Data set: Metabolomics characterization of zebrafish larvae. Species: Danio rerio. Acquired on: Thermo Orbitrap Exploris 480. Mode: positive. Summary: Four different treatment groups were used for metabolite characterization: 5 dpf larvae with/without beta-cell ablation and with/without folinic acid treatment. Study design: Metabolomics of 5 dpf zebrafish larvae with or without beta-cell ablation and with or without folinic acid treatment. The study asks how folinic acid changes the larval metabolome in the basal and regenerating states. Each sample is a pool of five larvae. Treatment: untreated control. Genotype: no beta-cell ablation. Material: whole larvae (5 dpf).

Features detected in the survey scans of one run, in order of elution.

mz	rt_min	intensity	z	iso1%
416.034	7.41	7.6e5	-	-
846.569	7.41	4.3e5	-	-
247.094	7.41	4.0e5	-	-
267.125	7.41	2.2e5	-	-
625.220	7.41	2.2e5	-	-
320.145	7.41	1.7e5	-	-
377.178	7.41	1.2e5	-	-
239.131	7.41	8.3e4	-	-
487.128	7.42	7.9e5	-	-
289.144	7.42	5.2e5	-	-
263.087	7.42	4.7e5	-	-
219.116	7.42	4.7e5	-	-
249.108	7.42	4.2e5	-	-
244.137	7.42	3.9e5	-	-
324.059	7.42	3.5e5	-	-
398.203	7.42	3.0e5	-	-
144.066	7.42	2.8e5	-	-
353.106	7.42	2.6e5	-	-
228.115	7.42	2.4e5	-	-
486.126	7.42	2.2e5	-	-
335.077	7.42	2.2e5	-	-
191.093	7.42	2.1e5	-	-
424.097	7.42	2.0e5	-	-
522.073	7.42	1.9e5	-	-
572.215	7.42	1.8e5	-	-
545.149	7.42	1.7e5	-	-
480.109	7.42	1.6e5	-	-
477.183	7.42	1.6e5	-	-
491.199	7.42	1.4e5	-	-
415.029	7.42	1.4e5	-	-
206.104	7.42	1.2e5	-	-
74.024	7.42	1.2e5	-	-
402.110	7.42	1.1e5	-	-
239.117	7.42	1.1e5	-	-
288.140	7.42	8.0e4	-	-
772.133	7.43	6.8e5	-	-
811.146	7.43	5.8e5	-	-
285.085	7.43	5.5e5	-	-
88.039	7.43	4.9e5	-	-
289.157	7.43	4.8e5	-	-
433.060	7.43	3.9e5	-	-
139.055	7.43	3.8e5	-	-
744.083	7.43	3.5e5	-	-
771.130	7.43	3.4e5	-	-
719.039	7.43	3.3e5	-	-
268.069	7.43	2.8e5	-	-
422.037	7.43	2.3e5	-	-
846.355	7.43	2.2e5	-	-
258.153	7.43	1.9e5	-	-
417.161	7.43	1.8e5	-	-
350.120	7.43	1.7e5	-	-
507.027	7.43	1.6e5	-	-
810.142	7.43	1.6e5	-	-
116.034	7.43	1.5e5	-	-
146.980	7.43	1.5e5	-	-
404.026	7.43	1.4e5	-	-
227.103	7.43	1.3e5	-	-
153.085	7.43	1.2e5	-	-
346.160	7.43	1.1e5	-	-
306.076	7.43	1.0e5	-	-
201.124	7.43	9.9e4	-	-
319.100	7.44	6.2e5	-	-
414.885	7.44	6.1e5	-	-
255.134	7.44	5.9e5	-	-
416.048	7.44	5.1e5	-	-
219.005	7.44	4.0e5	-	-
379.084	7.44	3.3e5	-	-
144.982	7.44	3.2e5	-	-
186.016	7.44	2.9e5	-	-
237.016	7.44	2.8e5	-	-
247.057	7.44	2.6e5	-	-
171.096	7.44	2.1e5	-	-
495.024	7.44	2.1e5	-	-
364.065	7.44	1.8e5	-	-
249.072	7.44	1.8e5	-	-
336.127	7.44	1.7e5	-	-
430.862	7.44	1.6e5	-	-
694.171	7.44	1.6e5	-	-
606.085	7.44	1.3e5	-	-
318.096	7.44	1.3e5	-	-
286.099	7.44	1.3e5	-	-
245.077	7.44	1.0e5	-	-
248.124	7.44	9.7e4	-	-
306.130	7.44	9.7e4	-	-
823.904	7.44	8.5e4	-	-
690.161	7.45	6.9e5	-	-
444.032	7.45	5.9e5	-	-
235.092	7.45	5.6e5	-	-
276.119	7.45	5.3e5	-	-
357.934	7.45	5.3e5	-	-
300.984	7.45	4.7e5	1	18
384.129	7.45	4.5e5	1	21
275.160	7.45	4.4e5	-	-
248.087	7.45	3.2e5	-	-
279.065	7.45	3.1e5	-	-
184.044	7.45	3.1e5	-	-
273.037	7.45	2.7e5	-	-
259.957	7.45	2.4e5	-	-
277.968	7.45	2.2e5	-	-
605.980	7.45	2.2e5	-	-
